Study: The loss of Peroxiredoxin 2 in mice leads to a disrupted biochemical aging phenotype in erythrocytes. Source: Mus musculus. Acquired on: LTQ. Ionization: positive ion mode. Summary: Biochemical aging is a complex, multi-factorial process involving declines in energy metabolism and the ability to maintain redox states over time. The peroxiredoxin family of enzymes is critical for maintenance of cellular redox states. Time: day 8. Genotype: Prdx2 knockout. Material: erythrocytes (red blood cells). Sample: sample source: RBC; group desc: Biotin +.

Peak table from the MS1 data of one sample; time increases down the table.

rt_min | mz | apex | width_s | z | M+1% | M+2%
5.05 | 281.2 | 3.2e4 | 5 | - | - | -
5.05 | 103.2 | 2.9e4 | 24 | - | - | -
5.05 | 649.4 | 2.8e4 | 6 | - | - | -
5.05 | 693.4 | 2.7e4 | 2 | - | - | -
5.05 | 644.2 | 2.7e4 | 3 | 1 | 47 | -
5.05 | 688.4 | 2.1e4 | 3 | - | - | -
5.05 | 714.6 | 1.6e4 | 3 | 1 | 66 | -
5.05 | 858.5 | 1.2e4 | 4 | - | - | -
5.05 | 550.3 | 1.1e4 | 2 | - | - | -
5.05 | 544.5 | 9.7e3 | 3 | - | - | -
5.05 | 666.3 | 9.0e3 | 5 | - | - | -
5.05 | 593.5 | 8.5e3 | 3 | - | - | -
5.06 | 605.3 | 5.9e4 | 3 | 1 | 28 | -
5.06 | 690.3 | 4.8e4 | 3 | 1 | 45 | -
5.06 | 600.3 | 4.7e4 | 3 | - | - | -
5.06 | 556.2 | 4.2e4 | 3 | - | - | -
5.06 | 561.4 | 3.7e4 | 3 | - | - | -
5.06 | 407.4 | 3.0e4 | 7 | - | - | -
5.06 | 811.1 | 2.4e4 | 8 | - | - | -
5.06 | 148.2 | 1.2e4 | 9 | - | - | -
5.06 | 732.3 | 1.2e4 | 4 | - | - | -
5.06 | 456.3 | 1.2e4 | 2 | - | - | -
5.06 | 105.1 | 1.0e4 | 16 | - | - | -
5.06 | 364.2 | 1.0e4 | 11 | - | - | -
5.06 | 532.3 | 9.7e3 | 9 | - | - | -
5.06 | 493.4 | 7.4e3 | 7 | - | - | -
5.07 | 214.3 | 4.9e4 | 2 | - | - | -
5.07 | 263.3 | 3.9e4 | 2 | - | - | -
5.07 | 686.3 | 3.0e4 | 4 | - | - | -
5.07 | 688.1 | 2.5e4 | 4 | 1 | 63 | -
5.07 | 219.2 | 2.1e4 | 3 | - | - | -
5.07 | 406.3 | 1.2e4 | 10 | - | - | -
5.07 | 590.3 | 1.1e4 | 5 | - | - | -
5.07 | 494.3 | 1.0e4 | 2 | - | - | -
5.07 | 611.6 | 8.1e3 | 3 | - | - | -
5.07 | 284.3 | 4.4e4 | 2 | - | - | -
5.07 | 442.3 | 3.8e4 | 5 | - | - | -
5.07 | 357.3 | 2.9e4 | 2 | - | - | -
5.07 | 687.2 | 2.6e4 | 2 | - | - | -
5.07 | 433.3 | 2.2e4 | 2 | - | - | -
5.07 | 719.1 | 2.1e4 | 3 | - | - | -
5.07 | 741.7 | 1.9e4 | 5 | - | - | -
5.07 | 673.8 | 1.5e4 | 4 | - | - | -
5.07 | 640.7 | 1.3e4 | 3 | - | - | -
5.07 | 804.7 | 1.0e4 | 6 | - | - | -
5.07 | 809.1 | 9.9e3 | 2 | - | - | -
5.07 | 807.0 | 8.9e3 | 4 | - | - | -
5.07 | 117.2 | 7.7e3 | 3 | - | - | -
5.07 | 610.9 | 7.1e3 | 2 | - | - | -
5.07 | 737.4 | 7.0e3 | 4 | - | - | -
5.08 | 217.1 | 6.9e4 | 6 | - | - | -
5.08 | 286.2 | 5.6e4 | 2 | - | - | -
5.08 | 285.3 | 4.7e4 | 3 | - | - | -
5.08 | 255.2 | 3.7e4 | 14 | - | - | -
5.08 | 721.1 | 2.8e4 | 2 | - | - | -
5.08 | 410.1 | 2.7e4 | 8 | - | - | -
5.08 | 740.6 | 1.8e4 | 3 | - | - | -
5.08 | 784.2 | 1.3e4 | 6 | - | - | -
5.08 | 643.6 | 1.2e4 | 2 | - | - | -
5.08 | 546.4 | 1.1e4 | 7 | - | - | -
5.08 | 814.4 | 1.1e4 | 2 | - | - | -
5.08 | 513.3 | 1.1e4 | 4 | - | - | -
5.08 | 722.6 | 9.5e3 | 5 | - | - | -
5.08 | 658.0 | 6.9e3 | 2 | - | - | -
5.09 | 716.3 | 5.6e4 | 2 | 1 | 26 | -
5.09 | 756.6 | 4.9e4 | 2 | 1 | 45 | -
5.09 | 454.1 | 4.5e4 | 6 | - | - | -
5.09 | 294.2 | 2.4e4 | 9 | - | - | -
5.09 | 708.6 | 2.0e4 | 4 | - | - | -
5.09 | 672.6 | 1.4e4 | 2 | - | - | -
5.09 | 815.4 | 1.3e4 | 3 | - | - | -
5.09 | 705.4 | 1.1e4 | 5 | - | - | -
5.09 | 734.4 | 1.1e4 | 5 | - | - | -
5.09 | 515.4 | 1.1e4 | 7 | - | - | -
5.09 | 774.2 | 1.0e4 | 4 | - | - | -
5.09 | 764.0 | 9.7e3 | 3 | - | - | -
5.09 | 682.9 | 8.2e3 | 4 | - | - | -
5.09 | 521.2 | 8.0e3 | 9 | - | - | -
5.09 | 453.4 | 4.1e4 | 3 | - | - | -
5.09 | 830.5 | 3.3e4 | 2 | - | - | -
5.09 | 769.7 | 3.0e4 | 1 | 1 | 72 | -
5.09 | 772.7 | 3.0e4 | 3 | - | - | -
5.09 | 287.1 | 2.7e4 | 3 | - | - | -
5.09 | 563.5 | 2.5e4 | 5 | - | - | -
5.09 | 856.2 | 2.4e4 | 5 | 1 | 57 | -
5.09 | 519.2 | 2.2e4 | 4 | - | - | -
5.09 | 822.3 | 1.9e4 | 1 | - | - | -
5.09 | 775.6 | 1.7e4 | 4 | - | - | -
5.09 | 539.2 | 1.6e4 | 8 | - | - | -
5.09 | 472.2 | 1.2e4 | 3 | - | - | -
5.09 | 483.1 | 1.2e4 | 8 | - | - | -
5.09 | 671.5 | 1.1e4 | 4 | - | - | -
5.09 | 492.4 | 1.0e4 | 3 | - | - | -
5.10 | 460.3 | 6.8e4 | 2 | 1 | 47 | -
5.10 | 586.1 | 3.7e4 | 3 | 1 | 50 | -
5.10 | 528.3 | 3.5e4 | 3 | 1 | 30 | -
5.10 | 390.5 | 2.7e4 | 5 | - | - | -
5.10 | 558.2 | 2.5e4 | 3 | - | - | -
5.10 | 544.1 | 2.5e4 | 2 | - | - | -
5.10 | 523.1 | 2.4e4 | 2 | - | - | -
5.10 | 524.0 | 1.8e4 | 6 | - | - | -
5.10 | 663.2 | 1.3e4 | 4 | - | - | -
5.10 | 837.2 | 1.2e4 | 4 | - | - | -
5.10 | 760.7 | 7.7e3 | 2 | - | - | -
5.11 | 239.2 | 6.3e4 | 2 | - | - | -
5.11 | 854.6 | 3.8e4 | 3 | 1 | 70 | -
5.11 | 614.3 | 2.4e4 | 6 | - | - | -
5.11 | 490.3 | 2.0e4 | 6 | - | - | -
5.11 | 514.2 | 1.8e4 | 5 | - | - | -
5.11 | 570.3 | 1.5e4 | 2 | - | - | -
5.11 | 798.5 | 5.8e4 | 3 | 1 | 59 | -
5.11 | 460.0 | 5.4e4 | 4 | - | - | -
5.11 | 782.6 | 4.6e4 | 2 | 1 | 66 | -
5.11 | 800.6 | 3.0e4 | 4 | 1 | 78 | -
5.11 | 797.9 | 2.7e4 | 3 | - | - | -
5.11 | 393.3 | 2.5e4 | 4 | - | - | -
5.11 | 831.4 | 2.0e4 | 4 | - | - | -
5.11 | 501.4 | 1.4e4 | 5 | - | - | -
5.11 | 609.3 | 1.4e4 | 3 | - | - | -
5.11 | 502.2 | 1.3e4 | 4 | - | - | -
5.11 | 682.4 | 1.2e4 | 6 | - | - | -
5.12 | 458.1 | 4.7e4 | 2 | - | - | -
5.12 | 459.1 | 4.7e4 | 3 | - | - | -
5.12 | 165.0 | 4.6e4 | 23 | - | - | -
5.12 | 273.2 | 4.3e4 | 4 | - | - | -
5.12 | 310.1 | 3.0e4 | 2 | - | - | -
5.12 | 825.1 | 2.9e4 | 1 | 1 | 80 | -
5.12 | 552.2 | 2.1e4 | 2 | - | - | -
5.12 | 838.8 | 1.8e4 | 4 | - | - | -
5.12 | 516.3 | 1.5e4 | 7 | - | - | -
5.12 | 160.4 | 1.4e4 | 4 | - | - | -
5.12 | 576.3 | 9.3e3 | 7 | - | - | -
5.12 | 358.4 | 4.5e4 | 3 | - | - | -
5.12 | 704.4 | 2.3e4 | 3 | - | - | -
5.12 | 707.5 | 1.9e4 | 2 | - | - | -
5.12 | 456.2 | 1.8e4 | 5 | - | - | -
5.12 | 744.3 | 1.7e4 | 2 | - | - | -
5.12 | 569.0 | 1.4e4 | 5 | - | - | -
5.13 | 388.4 | 6.8e4 | 2 | - | - | -
5.13 | 414.4 | 5.3e4 | 2 | - | - | -
5.13 | 452.4 | 4.3e4 | 1 | - | - | -
5.13 | 658.2 | 2.9e4 | 2 | - | - | -
5.13 | 663.4 | 2.9e4 | 5 | 1 | 60 | -
5.13 | 312.4 | 2.9e4 | 4 | - | - | -
5.13 | 298.3 | 2.5e4 | 5 | - | - | -
5.13 | 859.2 | 2.4e4 | 3 | 1 | 69 | -
5.13 | 676.2 | 1.4e4 | 3 | - | - | -
5.13 | 751.4 | 1.4e4 | 3 | - | - | -
5.13 | 573.3 | 1.1e4 | 6 | - | - | -
5.13 | 620.4 | 1.0e4 | 5 | - | - | -
5.13 | 148.2 | 9.3e3 | 3 | - | - | -
5.14 | 810.3 | 6.1e4 | 3 | - | - | -
5.14 | 353.7 | 5.3e4 | 4 | - | - | -
5.14 | 435.9 | 4.4e4 | 7 | - | - | -
5.14 | 272.2 | 4.2e4 | 4 | - | - | -
5.14 | 777.4 | 4.1e4 | 3 | 1 | 73 | -
5.14 | 792.3 | 3.8e4 | 3 | - | - | -
5.14 | 680.6 | 3.7e4 | 1 | - | - | -
5.14 | 657.0 | 3.7e4 | 2 | - | - | -
5.14 | 534.2 | 3.6e4 | 2 | 1 | 35 | -
5.14 | 309.3 | 3.1e4 | 5 | - | - | -
5.14 | 335.2 | 2.7e4 | 4 | - | - | -
5.14 | 564.4 | 2.3e4 | 4 | - | - | -
5.14 | 557.4 | 2.2e4 | 4 | - | - | -
5.14 | 486.3 | 2.0e4 | 12 | - | - | -
5.14 | 725.1 | 1.7e4 | 4 | - | - | -
5.14 | 656.1 | 1.7e4 | 3 | - | - | -
5.14 | 808.3 | 1.6e4 | 2 | - | - | -
5.14 | 568.4 | 1.2e4 | 5 | - | - | -
5.14 | 554.3 | 1.2e4 | 5 | - | - | -
5.14 | 774.8 | 1.2e4 | 4 | - | - | -
5.14 | 132.2 | 1.1e4 | 19 | - | - | -
5.14 | 137.1 | 1.0e4 | 5 | - | - | -
5.14 | 597.2 | 8.9e3 | 6 | - | - | -
5.14 | 850.7 | 8.6e3 | 2 | - | - | -
5.15 | 258.1 | 5.7e4 | 3 | - | - | -
5.15 | 306.1 | 5.5e4 | 2 | - | - | -
5.15 | 331.2 | 4.1e4 | 4 | - | - | -
5.15 | 311.2 | 3.9e4 | 4 | - | - | -
5.15 | 684.0 | 3.7e4 | 4 | - | - | -
5.15 | 257.3 | 3.6e4 | 4 | - | - | -
5.15 | 304.1 | 3.5e4 | 2 | - | - | -
5.15 | 334.1 | 2.8e4 | 4 | - | - | -
5.15 | 305.2 | 2.7e4 | 4 | - | - | -
5.15 | 380.2 | 2.3e4 | 5 | - | - | -
5.15 | 517.3 | 2.3e4 | 3 | - | - | -
5.15 | 526.5 | 2.1e4 | 4 | - | - | -
5.15 | 221.2 | 2.1e4 | 7 | - | - | -
5.15 | 652.6 | 2.0e4 | 4 | - | - | -
5.15 | 826.8 | 1.9e4 | 3 | - | - | -
5.15 | 776.7 | 1.9e4 | 3 | - | - | -
5.15 | 787.2 | 1.6e4 | 2 | - | - | -
5.15 | 495.8 | 1.5e4 | 2 | - | - | -
5.15 | 634.4 | 1.2e4 | 4 | - | - | -
5.15 | 623.9 | 1.2e4 | 5 | - | - | -
5.15 | 244.2 | 6.3e4 | 3 | - | - | -
5.15 | 409.1 | 6.1e4 | 4 | - | - | -
5.15 | 436.5 | 3.8e4 | 4 | - | - | -
5.15 | 259.3 | 3.3e4 | 2 | - | - | -
5.15 | 449.5 | 2.4e4 | 2 | - | - | -
